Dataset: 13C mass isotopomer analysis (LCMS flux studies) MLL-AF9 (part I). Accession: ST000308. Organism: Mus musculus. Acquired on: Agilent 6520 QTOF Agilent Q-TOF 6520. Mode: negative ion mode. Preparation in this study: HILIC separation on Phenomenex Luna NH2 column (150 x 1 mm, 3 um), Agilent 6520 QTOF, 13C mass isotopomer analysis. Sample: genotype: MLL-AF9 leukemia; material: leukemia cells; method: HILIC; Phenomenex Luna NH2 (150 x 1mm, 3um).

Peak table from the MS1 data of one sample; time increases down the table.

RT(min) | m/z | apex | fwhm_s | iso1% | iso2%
2.18 | 693.631 | 2.9e3 | 5 | - | -
2.18 | 211.132 | 2.3e3 | 6 | - | -
2.18 | 388.152 | 1.5e3 | 8 | - | -
2.18 | 699.596 | 1.3e3 | 11 | - | -
2.20 | 691.562 | 5.3e3 | 11 | - | -
2.20 | 736.582 | 2.1e3 | 18 | - | -
2.20 | 739.557 | 1.8e3 | 15 | - | -
2.22 | 390.830 | 3.4e3 | 15 | - | -
2.22 | 740.339 | 2.4e3 | 17 | - | -
2.22 | 831.600 | 1.7e3 | 7 | - | -
2.22 | 436.327 | 1.7e3 | 13 | - | -
2.22 | 747.377 | 1.5e3 | 12 | - | -
2.22 | 767.562 | 1.4e3 | 10 | - | -
2.22 | 855.979 | 1.4e3 | 12 | - | -
2.22 | 798.562 | 1.3e3 | 5 | - | -
2.23 | 705.554 | 5.7e3 | 13 | - | -
2.23 | 639.516 | 4.6e3 | 18 | - | -
2.23 | 437.310 | 4.2e3 | 9 | 32 | -
2.23 | 619.500 | 1.4e3 | 8 | - | -
2.23 | 591.483 | 1.3e3 | 8 | - | -
2.25 | 673.616 | 5.7e3 | 12 | - | -
2.25 | 712.611 | 4.3e3 | 20 | - | -
2.25 | 827.574 | 3.3e3 | 9 | - | -
2.25 | 424.789 | 3.2e3 | 14 | - | -
2.25 | 388.830 | 3.1e3 | 17 | - | -
2.25 | 589.486 | 2.9e3 | 11 | - | -
2.25 | 392.826 | 2.5e3 | 10 | - | -
2.25 | 390.171 | 2.3e3 | 9 | - | -
2.27 | 710.596 | 5.1e3 | 5 | - | -
2.27 | 685.433 | 5.0e3 | 5 | - | -
2.27 | 753.556 | 4.3e3 | 28 | - | -
2.27 | 616.555 | 4.2e3 | 15 | - | -
2.27 | 709.514 | 3.8e3 | 19 | - | -
2.27 | 645.574 | 3.4e3 | 13 | - | -
2.27 | 713.590 | 2.9e3 | 21 | - | -
2.27 | 649.458 | 2.8e3 | 8 | - | -
2.27 | 455.059 | 2.6e3 | 6 | - | -
2.27 | 575.114 | 2.6e3 | 11 | - | -
2.27 | 714.607 | 2.5e3 | 8 | - | -
2.27 | 469.115 | 2.4e3 | 13 | - | -
